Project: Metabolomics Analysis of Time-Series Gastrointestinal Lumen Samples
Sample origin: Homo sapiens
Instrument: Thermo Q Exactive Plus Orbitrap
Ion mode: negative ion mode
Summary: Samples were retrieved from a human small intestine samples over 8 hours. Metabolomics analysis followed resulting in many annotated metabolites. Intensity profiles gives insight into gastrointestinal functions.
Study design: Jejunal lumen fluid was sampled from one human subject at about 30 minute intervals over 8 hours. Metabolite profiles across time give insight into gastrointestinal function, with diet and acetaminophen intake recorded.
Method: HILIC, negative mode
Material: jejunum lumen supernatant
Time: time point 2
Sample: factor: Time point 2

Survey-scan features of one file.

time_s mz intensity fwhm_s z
58 101.932 3.0e5 2 -
58 112.984 4.5e5 1 -
58 113.924 7.7e4 4 -
59 65.013 2.2e5 4 -
59 204.980 1.1e5 1 -
59 203.000 7.3e4 2 -
59 101.932 3.3e5 4 -
59 134.893 1.2e5 2 -
59 318.978 7.1e4 2 -
59 239.058 5.4e4 3 -
59 362.968 5.6e4 2 -
60 84.007 1.9e5 12 1
60 298.045 1.1e5 2 -
60 423.072 1.1e5 2 1
60 387.095 1.0e5 2 1
60 299.042 7.5e4 2 -
60 165.039 2.5e5 2 -
60 65.013 3.9e5 2 1
60 163.024 1.8e5 2 -
60 473.280 9.4e4 2 1
61 91.020 9.9e4 1 -
61 313.077 4.8e5 2 -
61 314.076 9.4e4 2 -
61 349.054 7.4e4 2 -
61 315.073 6.1e4 2 -
61 75.007 8.9e4 10 -
62 132.866 5.1e5 4 -
62 116.024 3.0e5 2 1
62 130.039 1.6e5 1 1
62 134.893 2.4e5 3 -
62 230.996 9.8e4 2 1
62 270.991 6.6e4 2 -
62 142.039 6.5e4 2 -
62 118.039 6.5e4 2 -
62 144.055 6.0e4 2 -
62 140.024 5.6e4 2 -
62 101.932 3.6e5 3 -
62 383.188 1.5e5 2 1
62 402.161 1.2e5 2 1
62 153.014 6.0e4 3 -
62 223.027 4.8e5 2 -
62 91.028 4.0e5 2 1
62 240.057 2.7e5 2 1
62 241.055 2.4e5 2 -
62 242.175 1.4e5 2 1
62 164.045 1.1e5 2 -
62 96.958 8.9e4 2 -
62 283.263 6.7e4 2 1
62 224.026 6.1e4 2 -
62 444.104 6.1e4 2 -
62 446.101 5.3e4 2 -
63 285.064 9.0e4 2 -
63 295.154 5.9e4 2 -
63 121.039 2.6e5 2 -
63 421.225 2.0e5 2 1
63 355.157 1.7e5 2 1
63 98.905 8.6e4 14 -
63 133.012 8.5e4 4 -
64 134.893 2.1e5 6 -
64 374.130 9.3e4 2 1
64 223.132 7.7e4 1 -
64 255.232 5.7e4 2 -
64 101.932 3.7e5 4 -
64 367.211 6.6e4 2 -
64 357.182 5.9e4 2 1
64 297.242 5.9e4 2 1
64 107.023 2.6e5 1 1
64 321.209 1.2e5 2 1
64 66.008 1.1e5 2 -
65 92.926 2.1e5 2 -
65 84.007 1.8e5 2 -
65 307.193 8.4e4 2 1
65 135.969 8.4e4 2 -
66 75.007 7.9e4 2 -
66 187.005 7.8e4 2 -
66 133.012 5.2e4 4 -
66 65.013 2.8e5 8 1
66 96.958 1.2e5 4 -
66 337.204 9.4e4 2 1
66 172.990 4.6e5 1 1
66 224.164 8.7e4 2 -
66 239.091 7.8e4 2 1
66 211.096 7.6e4 2 1
66 112.984 4.4e5 1 -
66 92.926 2.2e5 2 -
66 84.007 1.9e5 4 -
66 134.034 6.2e4 4 -
67 89.023 4.0e5 2 -
67 279.162 1.3e5 2 1
67 295.153 1.0e5 2 1
67 197.059 1.1e5 2 -
67 177.054 6.8e4 2 -
68 138.018 3.4e5 2 -
68 309.173 2.6e5 2 1
68 109.039 2.4e5 3 1
68 323.105 1.1e5 2 -
68 136.050 1.1e5 3 -
68 122.034 7.3e4 2 -
68 333.134 6.0e4 1 -
68 151.038 5.6e4 2 -
69 95.023 1.6e5 2 -
69 106.039 1.1e5 2 -
69 157.899 3.8e5 2 -
69 199.880 3.4e5 1 -
69 134.893 1.8e5 4 -
69 186.902 1.8e5 2 -
69 142.912 1.4e5 2 -
69 121.911 1.3e5 2 -
69 183.847 1.1e5 2 -
69 206.853 9.7e4 1 -
69 236.885 8.2e4 2 -
69 278.827 8.2e4 2 -
69 244.908 7.3e4 1 -
69 253.143 7.1e4 2 1
69 115.932 7.0e4 2 -
69 185.843 6.7e4 2 -
69 138.939 6.6e4 1 -
69 182.873 6.2e4 1 -
69 280.824 5.9e4 2 -
69 144.044 5.4e4 2 -
69 155.872 4.9e5 2 -
69 157.870 2.8e5 2 -
69 176.873 1.0e5 2 -
69 465.302 7.1e4 2 -
69 159.868 6.7e4 3 -
69 119.023 5.8e4 3 -
69 123.910 5.6e4 2 -
69 121.028 2.3e5 1 -
70 92.024 1.2e5 2 -
70 192.839 9.4e4 3 -
70 190.841 1.0e5 3 -
70 251.058 6.2e4 2 -
70 317.211 5.5e4 1 1
70 121.028 4.3e5 1 1
70 329.084 2.1e5 2 1
70 133.012 5.8e4 2 -
70 353.199 1.2e5 2 1
70 237.115 6.2e4 2 -
71 293.174 3.9e5 2 1
71 190.964 3.2e5 2 1
71 215.036 1.7e5 2 -
71 171.101 1.4e5 3 1
71 329.151 8.4e4 2 1
71 112.984 4.7e5 3 -
71 96.958 1.4e5 5 -
71 317.032 1.3e5 2 1
71 113.924 7.2e4 14 -
71 203.000 6.9e4 2 -
71 416.336 6.8e4 2 1
71 119.945 7.8e4 10 -
72 92.926 2.2e5 5 -
72 223.099 9.3e4 2 -
72 235.169 6.5e4 2 -
72 101.932 3.1e5 2 -
72 167.106 6.8e4 2 -
73 132.866 4.3e5 1 -
73 65.013 2.4e5 1 -
73 270.170 1.7e5 2 1
73 107.023 1.2e5 2 -
73 242.175 6.5e4 4 1
73 375.240 2.1e5 2 1
73 213.014 2.0e5 2 1
73 116.919 1.8e5 9 -
73 134.893 1.6e5 3 -
73 402.259 6.9e4 2 1
73 397.224 8.3e4 2 1
73 309.169 7.5e4 4 1
74 209.084 4.7e5 1 1
74 112.984 4.2e5 1 -
74 102.955 6.7e4 4 -
74 267.159 1.5e5 2 1
74 140.984 1.1e5 10 -
74 109.028 6.6e4 2 -
74 256.154 5.3e4 2 -
75 75.007 8.3e4 8 -
75 196.024 7.5e4 2 -
75 106.039 5.7e4 2 -
75 229.143 5.6e4 1 -
75 92.926 2.2e5 1 -
75 98.905 6.7e4 9 -
75 92.024 9.6e4 2 -
75 113.924 7.9e4 3 -
75 136.964 2.2e5 2 -
76 112.984 4.5e5 1 -
76 89.023 2.9e5 2 -
76 102.955 7.5e4 2 -
76 68.013 6.5e4 5 -
76 132.866 4.5e5 4 -
76 84.007 4.2e5 1 1
76 101.932 3.3e5 1 1
76 65.013 2.8e5 10 -
76 92.926 2.2e5 2 -
76 94.923 1.7e5 3 -
76 119.945 8.0e4 6 -
76 195.068 7.2e4 2 -
76 146.995 5.4e4 2 -
76 134.893 1.8e5 3 -
77 100.989 1.4e5 2 -
77 194.081 6.4e4 2 -
77 171.830 4.0e5 8 -
77 213.878 1.5e5 9 -
77 185.080 1.2e5 2 1
77 174.963 6.4e4 8 -
77 101.932 4.0e5 2 1
77 84.007 2.6e5 2 -
77 173.827 9.2e4 8 -
77 108.019 7.7e4 2 -
77 311.043 7.6e4 2 -
77 187.132 6.0e4 2 -
77 98.937 1.5e5 17 -
77 126.903 9.6e4 1 -
77 321.071 9.6e4 2 1
77 235.060 8.0e4 2 1
77 102.955 7.4e4 2 -
78 129.054 7.0e4 3 -
78 184.862 1.8e5 2 -
78 122.023 1.6e5 2 -
78 247.800 5.9e4 2 -
79 346.710 8.7e4 2 -
79 239.127 7.4e4 1 -
79 312.869 7.0e4 2 -
79 563.551 3.8e5 2 -
79 313.837 3.6e5 2 1
79 448.647 3.6e5 2 -
79 440.643 3.5e5 2 -
79 531.626 3.2e5 2 -
79 227.829 3.0e5 2 -
79 472.843 3.0e5 2 -
79 253.808 2.1e5 2 -
79 645.813 1.7e5 2 -
79 255.832 1.7e5 2 -
79 439.691 1.6e5 2 -
79 617.782 1.3e5 2 -
79 173.117 1.2e5 2 -
79 285.858 1.2e5 2 -
79 224.834 1.2e5 2 -
79 473.613 1.0e5 2 -
79 395.743 9.4e4 2 -
79 126.510 8.4e4 1 -
79 341.920 8.4e4 2 -
79 399.798 7.8e4 2 -
79 356.712 6.6e4 2 -
79 298.853 5.4e4 2 -
79 228.827 5.3e4 2 -
80 89.023 3.7e5 4 -
80 471.615 3.0e5 2 -
80 344.711 2.8e5 2 -
80 379.680 1.4e5 2 -
80 445.640 1.0e5 3 -
80 194.891 1.0e5 2 -
80 238.931 9.1e4 3 -
80 443.641 2.4e5 3 -
80 245.803 2.0e5 3 -
80 347.756 1.1e5 3 -
80 381.677 9.3e4 2 -
80 349.753 7.2e4 2 -
80 317.892 6.2e4 1 -
81 213.962 3.4e5 2 -
81 243.159 3.2e5 2 1
81 190.841 8.2e4 2 -
81 234.831 5.6e4 4 -
81 224.802 4.7e5 2 -
81 226.800 3.3e5 2 -
81 204.980 2.8e5 1 -
81 119.906 6.0e4 4 -
81 163.896 5.4e4 4 -
82 159.101 1.4e5 2 -
82 115.013 8.7e4 2 -
82 129.935 7.0e4 9 -
82 171.065 1.4e5 3 -
82 289.036 1.3e5 2 -
82 315.180 5.8e4 2 -
83 256.190 3.3e5 2 1
83 229.143 1.8e5 2 1
83 299.918 1.6e5 2 1
83 225.011 7.1e4 2 -
83 183.011 5.7e4 4 -
83 283.109 1.4e5 2 1
83 379.154 8.9e4 3 1
83 349.091 8.2e4 2 1
83 77.791 7.3e4 3 -
83 188.001 6.8e4 2 -
83 369.125 6.3e4 3 1
83 89.023 3.7e5 7 -
83 227.091 1.4e5 2 1
84 61.987 4.7e5 4 -
84 115.038 1.9e5 2 -
84 355.110 7.4e4 1 1
84 116.919 1.9e5 11 -
84 132.866 5.0e5 4 -
84 415.032 8.1e4 2 1
85 61.987 5.1e5 5 -
85 101.932 3.9e5 5 -
85 98.937 1.6e5 2 -
85 243.172 1.0e5 2 -
85 310.162 3.0e5 2 -
85 134.893 2.7e5 5 -
85 300.133 2.7e5 2 1
85 60.543 2.6e5 2 -
85 153.867 1.8e5 11 -
85 219.013 1.7e5 2 -
85 60.544 1.6e5 2 -
85 208.984 1.4e5 2 -
85 155.864 1.2e5 13 -
85 283.136 1.1e5 2 1
85 361.074 9.0e4 2 -
85 342.100 7.5e4 2 -
85 68.013 7.0e4 8 -
85 405.013 6.4e4 2 -
85 305.170 6.0e4 2 -
85 403.016 5.5e4 2 -
85 84.007 1.3e5 6 1
85 363.219 6.0e4 1 -
86 101.932 3.9e5 8 -
86 92.926 1.8e5 3 -
86 236.095 8.2e4 2 -
86 309.152 5.8e4 5 -
86 96.958 1.4e5 4 -
86 195.028 6.0e4 2 -
87 126.903 2.3e5 2 -
87 92.926 2.2e5 4 -
87 335.188 9.9e4 2 1
87 157.049 6.3e4 6 -
87 94.923 1.4e5 3 -
87 349.091 1.3e5 2 1
87 102.955 5.4e4 3 -
87 100.959 3.0e5 1 -
87 137.023 2.5e5 2 1
88 131.070 8.2e4 4 -
88 264.136 3.2e5 2 1
88 296.147 1.1e5 2 -
88 286.118 8.4e4 2 -
88 307.157 4.4e5 1 1
88 179.033 8.0e4 2 -
88 305.174 6.0e4 2 -
89 89.023 4.4e5 7 -
89 112.984 4.3e5 5 -
89 257.138 6.3e4 2 -
89 151.967 6.0e4 2 -
89 98.937 1.5e5 8 -
90 125.095 3.3e5 2 -
90 121.028 2.3e5 3 -
90 223.073 1.5e5 2 -
90 305.089 8.6e4 2 -
90 258.006 6.3e4 2 -
90 129.018 1.6e5 2 -
90 133.013 5.6e4 6 -
91 197.806 3.4e5 13 -
91 211.060 3.2e5 2 1
91 115.075 3.0e5 2 -
91 159.065 2.4e5 2 -
91 177.039 1.4e5 2 -
91 241.143 1.3e5 2 -
91 150.054 1.1e5 2 -
91 275.066 9.8e4 2 -
91 277.183 9.4e4 3 -
91 291.199 8.8e4 2 -
91 115.002 6.5e4 2 -
91 261.112 6.2e4 2 -
91 85.028 5.9e4 2 -
91 141.001 5.8e4 2 -
91 112.998 3.5e5 2 -
91 195.809 2.7e5 13 1
91 163.023 1.3e5 1 -
91 249.152 9.8e4 2 -
91 229.936 6.5e4 53 -
91 125.023 5.9e4 3 -
91 261.133 5.9e4 2 -
91 399.183 5.7e4 1 -
92 232.930 1.2e5 52 -
92 165.029 1.2e5 1 -
92 85.003 9.7e4 16 -
92 213.112 6.4e4 2 -
92 199.006 5.9e4 2 -
92 297.059 5.6e4 3 -
92 222.089 2.7e5 2 -
92 65.013 2.5e5 2 -
92 94.028 2.4e5 2 -
92 255.821 2.4e5 51 3
92 257.818 2.2e5 40 -
92 254.100 2.1e5 2 -
92 199.803 1.4e5 14 -
92 244.071 1.3e5 1 -
92 145.049 1.0e5 2 -
92 362.874 8.0e4 7 1
92 259.815 7.5e4 40 -
92 287.055 5.9e4 2 -
92 160.840 2.6e5 6 -
92 162.837 2.4e5 31 1
92 146.937 1.1e5 46 -
92 251.058 8.5e4 2 -
92 187.859 7.6e4 4 -
93 413.300 1.8e5 2 1
93 175.023 9.4e4 2 -
93 309.073 6.0e4 2 -
93 146.922 5.7e4 7 -
93 98.023 8.0e4 3 -
93 89.003 5.9e4 46 -
93 134.893 2.0e5 3 -
93 167.045 1.4e5 2 1
